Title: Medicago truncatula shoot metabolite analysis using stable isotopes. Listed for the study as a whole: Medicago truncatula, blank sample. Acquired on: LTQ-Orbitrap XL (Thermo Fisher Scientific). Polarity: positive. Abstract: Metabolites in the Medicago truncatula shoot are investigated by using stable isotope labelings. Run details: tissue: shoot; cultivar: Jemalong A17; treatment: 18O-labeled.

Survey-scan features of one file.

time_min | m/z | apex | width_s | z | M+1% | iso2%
23.82 | 193.526 | 1.4e5 | 11 | - | - | -
23.82 | 619.136 | 1.3e5 | 7 | - | - | -
23.82 | 292.095 | 1.3e5 | 9 | - | - | -
23.84 | 979.214 | 6.9e5 | 12 | 1 | 49 | -
23.84 | 433.169 | 3.5e5 | 9 | 1 | 18 | -
23.84 | 428.213 | 2.2e5 | 9 | 1 | 17 | -
23.84 | 975.206 | 1.6e5 | 13 | 1 | 44 | 93
23.84 | 767.302 | 1.0e5 | 9 | - | - | -
23.87 | 494.238 | 6.3e5 | 8 | 1 | 22 | 12
23.87 | 209.142 | 3.6e5 | 8 | 1 | 16 | -
23.87 | 477.211 | 3.5e5 | 8 | 1 | 22 | 13
23.87 | 492.233 | 2.9e5 | 8 | 1 | 23 | -
23.87 | 375.215 | 2.0e5 | 8 | - | - | -
23.87 | 373.211 | 1.8e5 | 10 | - | - | -
23.87 | 499.193 | 1.7e5 | 10 | - | - | -
23.87 | 229.157 | 1.6e5 | 8 | - | - | -
23.87 | 510.086 | 1.6e5 | 14 | 2 | 46 | -
23.87 | 475.207 | 1.4e5 | 12 | 1 | 22 | -
23.87 | 207.138 | 1.1e5 | 8 | - | - | -
23.91 | 945.195 | 5.0e5 | 12 | 1 | 47 | 66
23.91 | 494.079 | 1.1e5 | 12 | 2 | 45 | -
23.95 | 967.239 | 2.6e5 | 11 | 1 | 41 | 35
23.95 | 965.235 | 1.2e5 | 11 | 1 | 56 | -
23.98 | 935.224 | 1.2e5 | 11 | 1 | 36 | 33
23.98 | 612.301 | 1.2e5 | 11 | - | - | -
23.98 | 208.097 | 1.1e5 | 9 | - | - | -
24.02 | 254.066 | 1.6e5 | 9 | - | - | -
24.02 | 213.162 | 1.3e5 | 19 | - | - | -
24.02 | 410.203 | 1.2e5 | 11 | - | - | -
24.06 | 460.243 | 5.0e5 | 9 | 1 | 24 | -
24.06 | 483.209 | 4.9e5 | 17 | 1 | 27 | -
24.06 | 321.107 | 2.0e5 | 9 | - | - | -
24.06 | 377.231 | 1.7e5 | 9 | - | - | -
24.06 | 375.227 | 1.6e5 | 9 | - | - | -
24.06 | 498.257 | 1.4e5 | 11 | 1 | 21 | -
24.06 | 458.239 | 1.1e5 | 9 | - | - | -
24.06 | 735.314 | 1.1e5 | 11 | 1 | 45 | -
24.09 | 733.309 | 1.3e5 | 13 | - | - | -
24.13 | 690.278 | 1.3e5 | 8 | 1 | 41 | 87
24.13 | 409.138 | 1.2e5 | 8 | - | - | -
24.13 | 537.138 | 1.1e5 | 11 | - | - | -
24.17 | 395.192 | 3.9e5 | 10 | 1 | 16 | 24
24.17 | 377.181 | 2.5e5 | 10 | 1 | 19 | -
24.17 | 348.049 | 2.0e5 | 10 | - | - | -
24.17 | 379.185 | 1.8e5 | 12 | - | - | -
24.17 | 417.174 | 1.8e5 | 10 | - | - | -
24.17 | 176.152 | 1.8e5 | 17 | - | - | -
24.17 | 412.218 | 1.8e5 | 10 | - | - | -
24.17 | 359.170 | 1.4e5 | 12 | - | - | -
24.17 | 569.153 | 1.3e5 | 8 | - | - | -
24.17 | 799.354 | 1.2e5 | 10 | 1 | 42 | -
24.17 | 476.250 | 1.1e5 | 17 | - | - | -
24.20 | 195.163 | 6.2e5 | 10 | 1 | 13 | -
24.20 | 393.116 | 3.7e5 | 10 | 1 | 20 | -
24.20 | 395.120 | 3.4e5 | 10 | 1 | 21 | -
24.20 | 206.046 | 2.2e5 | 10 | 2 | 17 | -
24.20 | 205.044 | 2.1e5 | 10 | 2 | 17 | -
24.20 | 503.213 | 1.1e5 | 10 | - | - | -
24.20 | 193.159 | 1.1e5 | 10 | - | - | -
24.23 | 379.139 | 6.4e5 | 10 | 1 | 20 | 10
24.23 | 548.227 | 2.4e5 | 10 | 1 | 31 | -
24.23 | 1267.611 | 1.8e5 | 10 | 1 | 60 | -
24.23 | 653.283 | 1.5e5 | 10 | 2 | 61 | -
24.23 | 377.135 | 1.4e5 | 10 | - | - | -
24.23 | 546.222 | 1.3e5 | 10 | 1 | 29 | -
24.23 | 1265.607 | 1.1e5 | 10 | - | - | -
24.26 | 673.299 | 5.1e5 | 10 | 1 | 36 | 88
24.26 | 335.160 | 4.6e5 | 10 | 1 | 15 | -
24.26 | 671.295 | 2.8e5 | 10 | 1 | 32 | -
24.29 | 271.154 | 3.6e5 | 10 | - | - | -
24.29 | 805.185 | 2.8e5 | 8 | 1 | 41 | 35
24.29 | 789.190 | 2.0e5 | 8 | 1 | 32 | -
24.29 | 334.223 | 2.0e5 | 12 | - | - | -
24.29 | 750.328 | 1.8e5 | 8 | - | - | -
24.29 | 803.181 | 1.7e5 | 8 | 1 | 40 | -
24.29 | 720.289 | 1.4e5 | 10 | 1 | 36 | 29
24.29 | 173.065 | 1.2e5 | 8 | - | - | -
24.29 | 718.285 | 1.0e5 | 10 | - | - | -
24.33 | 438.222 | 3.7e5 | 10 | 1 | 25 | -
24.33 | 184.573 | 1.5e5 | 10 | - | - | -
24.33 | 443.178 | 1.3e5 | 10 | - | - | -
24.36 | 1101.549 | 2.4e5 | 8 | 1 | 56 | 26
24.36 | 1118.576 | 1.8e5 | 8 | 1 | 62 | -
24.36 | 457.156 | 1.6e5 | 11 | - | - | -
24.36 | 570.252 | 1.0e5 | 8 | - | - | -
24.40 | 419.180 | 1.3e5 | 9 | - | - | -
24.43 | 800.330 | 5.0e5 | 9 | 2 | 70 | -
24.43 | 799.328 | 3.3e5 | 9 | 2 | 72 | -
24.43 | 417.165 | 1.7e5 | 9 | - | - | -
24.43 | 1135.569 | 1.5e5 | 11 | 1 | 59 | 24
24.43 | 798.326 | 1.5e5 | 9 | 2 | 87 | -
24.47 | 566.201 | 4.0e5 | 9 | 1 | 32 | -
24.47 | 655.289 | 3.7e5 | 9 | 1 | 33 | -
24.47 | 653.285 | 3.2e5 | 9 | 1 | 37 | -
24.47 | 379.185 | 2.1e5 | 13 | 1 | 24 | 23
24.47 | 1123.579 | 2.0e5 | 9 | 1 | 73 | -
24.47 | 564.197 | 1.6e5 | 9 | - | - | -
24.47 | 477.211 | 1.4e5 | 11 | 1 | 20 | 19
24.47 | 651.280 | 1.3e5 | 9 | - | - | -
24.55 | 1267.611 | 6.7e5 | 10 | 1 | 63 | 35
24.55 | 1265.607 | 5.2e5 | 10 | 1 | 57 | -
24.55 | 1263.602 | 2.8e5 | 10 | 1 | 54 | -
24.55 | 603.214 | 1.7e5 | 15 | - | - | -
24.55 | 1261.598 | 1.4e5 | 10 | 1 | 60 | -
24.55 | 1412.672 | 1.1e5 | 15 | 1 | 87 | -
24.55 | 537.138 | 1.1e5 | 8 | - | - | -
24.58 | 528.223 | 5.7e5 | 10 | 1 | 32 | -
24.58 | 735.256 | 3.6e5 | 13 | 1 | 30 | 28
24.58 | 554.214 | 2.8e5 | 10 | 1 | 26 | -
24.58 | 526.219 | 2.6e5 | 10 | 1 | 31 | -
24.58 | 447.093 | 2.2e5 | 10 | 1 | 18 | -
24.58 | 306.106 | 2.0e5 | 8 | 2 | 20 | -
24.58 | 552.209 | 1.6e5 | 10 | 1 | 29 | -
24.61 | 1395.645 | 5.3e5 | 13 | 1 | 77 | -
24.61 | 717.300 | 4.9e5 | 15 | 2 | 66 | -
24.61 | 409.207 | 4.1e5 | 10 | 1 | 19 | -
24.61 | 867.298 | 3.1e5 | 12 | 1 | 46 | 31
24.61 | 431.189 | 2.9e5 | 10 | 1 | 23 | 14
24.61 | 1416.680 | 2.8e5 | 15 | 1 | 65 | 37
24.61 | 1393.641 | 2.6e5 | 13 | 1 | 72 | -
24.61 | 594.221 | 2.5e5 | 10 | 1 | 34 | 28
24.61 | 1414.676 | 2.4e5 | 15 | 1 | 57 | -
24.61 | 426.234 | 2.2e5 | 10 | 1 | 20 | 11
24.61 | 592.216 | 2.1e5 | 10 | - | - | -
24.61 | 353.144 | 2.0e5 | 10 | 1 | 16 | -
24.61 | 716.297 | 2.0e5 | 15 | 2 | 82 | -
24.61 | 335.134 | 1.6e5 | 10 | - | - | -
24.61 | 1075.547 | 1.5e5 | 10 | 1 | 49 | -
24.61 | 249.061 | 1.3e5 | 12 | - | - | -
24.61 | 533.362 | 1.2e5 | 13 | - | - | -
24.68 | 349.156 | 2.4e5 | 9 | - | - | -
24.68 | 158.961 | 1.8e5 | 13 | - | - | -
24.68 | 632.246 | 1.7e5 | 9 | - | - | -
24.68 | 347.151 | 1.4e5 | 9 | - | - | -
24.72 | 226.078 | 2.1e5 | 9 | - | - | -
24.72 | 415.181 | 2.0e5 | 9 | - | - | -
24.72 | 734.309 | 1.4e5 | 9 | 2 | 68 | -
24.72 | 516.302 | 1.2e5 | 9 | - | - | -
24.72 | 247.108 | 1.2e5 | 9 | - | - | -
24.72 | 1429.665 | 1.1e5 | 11 | - | - | -
24.72 | 705.326 | 1.0e5 | 9 | - | - | -
24.76 | 368.192 | 2.1e5 | 11 | - | - | -
24.76 | 373.147 | 1.4e5 | 11 | - | - | -
24.79 | 480.258 | 4.9e5 | 8 | 1 | 25 | -
24.79 | 175.148 | 4.4e5 | 11 | 1 | 10 | 106
24.79 | 478.254 | 3.8e5 | 8 | - | - | -
24.79 | 485.214 | 2.0e5 | 8 | 1 | 29 | -
24.79 | 483.209 | 1.5e5 | 11 | - | - | -
24.79 | 720.290 | 1.5e5 | 8 | 1 | 40 | 67
24.79 | 516.208 | 1.4e5 | 11 | 1 | 24 | 40
24.79 | 370.196 | 1.2e5 | 8 | - | - | -
24.79 | 718.285 | 1.1e5 | 11 | - | - | -
24.79 | 215.573 | 1.1e5 | 11 | - | - | -
24.83 | 569.153 | 5.9e5 | 8 | 1 | 25 | 16
24.83 | 557.270 | 2.8e5 | 8 | - | - | -
24.83 | 567.149 | 2.7e5 | 8 | 1 | 27 | -
24.83 | 574.296 | 2.4e5 | 8 | 1 | 28 | -
24.83 | 555.266 | 2.1e5 | 8 | - | - | -
24.83 | 572.292 | 1.8e5 | 8 | - | - | -
24.83 | 411.212 | 1.5e5 | 11 | - | - | -
24.83 | 751.331 | 1.3e5 | 11 | 1 | 39 | 95
24.83 | 355.149 | 1.1e5 | 8 | - | - | -
24.83 | 501.207 | 1.1e5 | 8 | - | - | -
24.86 | 1123.580 | 5.9e5 | 8 | 1 | 58 | 40
24.86 | 1129.593 | 4.7e5 | 10 | 1 | 64 | 46
24.86 | 1127.588 | 2.8e5 | 10 | 1 | 59 | -
24.86 | 653.784 | 2.6e5 | 17 | - | - | -
24.86 | 1121.575 | 1.3e5 | 8 | 1 | 60 | -
24.90 | 719.279 | 6.1e5 | 8 | 2 | 70 | -
24.90 | 449.097 | 4.7e5 | 10 | 1 | 22 | 44
24.90 | 1399.603 | 4.3e5 | 8 | 1 | 68 | 29
24.90 | 1267.561 | 4.0e5 | 8 | 1 | 61 | 26
24.90 | 1135.518 | 2.6e5 | 8 | 1 | 59 | -
24.90 | 1416.629 | 2.0e5 | 10 | 1 | 69 | 32
24.90 | 1281.591 | 1.3e5 | 10 | - | - | -
24.93 | 250.085 | 4.2e5 | 10 | 2 | 21 | -
24.93 | 478.242 | 3.6e5 | 10 | 1 | 23 | -
24.93 | 249.083 | 3.5e5 | 10 | 2 | 26 | -
24.93 | 476.238 | 3.0e5 | 10 | 1 | 22 | -
24.93 | 726.294 | 3.0e5 | 10 | 2 | 56 | -
24.93 | 506.274 | 2.0e5 | 10 | 1 | 27 | -
24.93 | 725.292 | 1.9e5 | 10 | 2 | 73 | -
24.93 | 533.381 | 1.8e5 | 10 | 1 | 33 | -
24.93 | 1411.629 | 1.7e5 | 8 | 1 | 53 | 110
24.93 | 504.270 | 1.5e5 | 12 | 1 | 28 | -
24.93 | 479.189 | 1.5e5 | 10 | - | - | -
24.93 | 919.421 | 1.4e5 | 8 | 1 | 47 | 81
24.93 | 531.377 | 1.3e5 | 10 | 1 | 25 | -
24.93 | 213.162 | 1.2e5 | 15 | - | - | -
24.93 | 1279.586 | 1.1e5 | 10 | - | - | -
24.96 | 441.201 | 5.1e5 | 10 | 1 | 23 | -
24.96 | 439.197 | 2.9e5 | 10 | - | - | -
24.96 | 541.158 | 2.6e5 | 8 | - | - | -
24.96 | 193.147 | 2.1e5 | 10 | - | - | -
24.96 | 539.154 | 1.5e5 | 11 | - | - | -
24.96 | 558.185 | 1.4e5 | 8 | - | - | -
24.96 | 191.143 | 1.4e5 | 10 | - | - | -
24.96 | 423.191 | 1.1e5 | 10 | - | - | -
25.00 | 1263.603 | 6.8e5 | 9 | 1 | 67 | -
25.00 | 735.256 | 5.3e5 | 13 | 1 | 26 | 27
